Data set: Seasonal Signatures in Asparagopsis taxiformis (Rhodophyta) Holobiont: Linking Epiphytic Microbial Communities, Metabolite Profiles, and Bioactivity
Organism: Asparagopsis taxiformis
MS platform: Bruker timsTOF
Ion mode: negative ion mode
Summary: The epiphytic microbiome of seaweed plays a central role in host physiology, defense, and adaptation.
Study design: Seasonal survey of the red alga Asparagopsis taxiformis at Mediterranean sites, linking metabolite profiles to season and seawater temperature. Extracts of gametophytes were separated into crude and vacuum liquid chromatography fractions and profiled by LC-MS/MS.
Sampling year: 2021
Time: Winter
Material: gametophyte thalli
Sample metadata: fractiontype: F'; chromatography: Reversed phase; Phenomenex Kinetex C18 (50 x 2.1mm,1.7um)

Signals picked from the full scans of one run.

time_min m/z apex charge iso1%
1.69 202.9877 2.0e3 - -
1.69 306.8977 1.3e3 - -
1.71 322.8632 2.2e3 - -
1.74 204.9139 1.4e3 - -
1.74 262.9078 1.3e3 - -
1.81 218.8308 1.2e3 - -
1.86 116.9507 1.9e3 - -
1.97 280.8740 1.3e3 - -
2.10 198.9187 1.2e3 - -
2.12 132.9820 1.2e3 - -
2.29 235.9057 1.5e3 - -
2.31 100.9860 1.3e3 - -
2.36 198.9179 1.1e3 - -
2.50 264.9254 1.2e3 - -
2.63 346.8470 1.4e3 - -
2.67 116.9508 1.4e3 - -
2.67 256.8927 1.1e3 - -
2.69 264.9262 1.7e3 - -
2.72 369.8361 1.3e3 - -
2.94 306.8978 1.3e3 - -
3.00 198.9183 1.6e3 - -
3.13 264.9259 1.5e3 - -
3.44 264.9261 1.2e3 - -
3.60 264.9262 1.5e3 - -
3.85 260.8928 1.2e3 - -
3.87 116.9506 1.5e3 - -
3.87 264.9260 1.2e3 - -
3.87 366.7650 1.2e3 - -
3.92 262.9079 1.2e3 - -
3.94 224.9162 1.6e3 - -
4.01 288.8875 2.5e3 - -
4.01 144.9755 2.3e3 - -
4.01 194.9061 2.2e3 - -
4.03 164.8992 1.2e3 - -
4.04 306.8978 1.7e3 - -
4.06 264.9086 1.7e3 - -
4.23 500.8160 1.6e3 - -
4.27 164.8993 1.6e3 - -
4.30 420.1875 3.2e3 - -
4.32 162.9015 1.5e3 - -
4.33 416.8420 1.3e3 - -
4.33 414.7510 1.2e3 - -
4.39 466.6642 1.5e3 - -
4.40 464.6665 1.3e3 - -
4.42 394.8513 3.1e3 - -
4.42 204.9709 1.3e3 - -
4.45 262.9077 1.4e3 - -
4.52 510.5870 1.8e3 - -
4.54 118.9120 1.5e3 - -
4.56 322.7574 2.4e3 - -
4.56 508.5886 1.8e3 - -
4.57 434.8442 1.9e3 - -
4.57 416.8421 1.5e3 - -
4.59 320.7597 3.0e3 - -
4.59 438.7309 2.0e3 - -
4.59 144.0456 1.8e3 - -
4.61 440.7284 2.3e3 - -
4.69 366.7289 1.9e3 - -
4.69 143.1079 1.7e3 - -
4.71 332.1178 2.5e3 - -
4.71 506.8332 1.4e3 - -
4.71 304.8316 1.4e3 - -
4.75 364.7312 1.8e3 - -
4.82 264.1586 1.6e3 - -
4.85 321.1708 2.0e3 - -
4.88 330.7210 2.6e3 - -
4.88 320.7589 1.6e3 - -
4.88 500.8150 1.6e3 - -
4.90 204.9709 1.5e3 - -
4.90 324.7278 1.2e3 - -
4.92 414.6830 1.7e3 - -
4.94 357.8720 1.3e3 - -
4.95 361.8685 1.8e3 - -
4.95 342.9010 1.2e3 - -
4.97 359.8705 3.0e3 - -
4.97 236.0965 2.2e3 - -
4.99 150.0022 1.8e3 - -
4.99 348.8902 1.5e3 - -
5.02 181.1600 2.2e3 - -
5.02 306.8979 1.2e3 - -
5.06 437.8653 2.6e3 - -
5.06 339.9287 2.3e3 - -
5.08 120.9097 1.5e3 - -
5.08 142.9172 1.2e3 - -
5.10 441.8617 2.7e3 - -
5.10 341.9266 2.1e3 - -
5.14 363.1563 2.0e3 - -
5.14 299.0450 1.8e3 - -
5.14 182.9889 1.6e3 - -
5.14 118.9116 1.5e3 - -
5.14 292.8457 1.2e3 - -
5.18 335.0514 2.7e3 - -
5.18 379.0415 1.9e3 - -
5.18 329.2335 1.1e3 - -
5.20 375.6740 1.9e3 - -
5.20 228.8332 1.7e3 - -
5.20 156.9433 1.2e3 - -
5.22 301.0523 1.5e3 - -
5.22 282.9093 1.3e3 - -
5.24 500.7497 2.6e3 - -
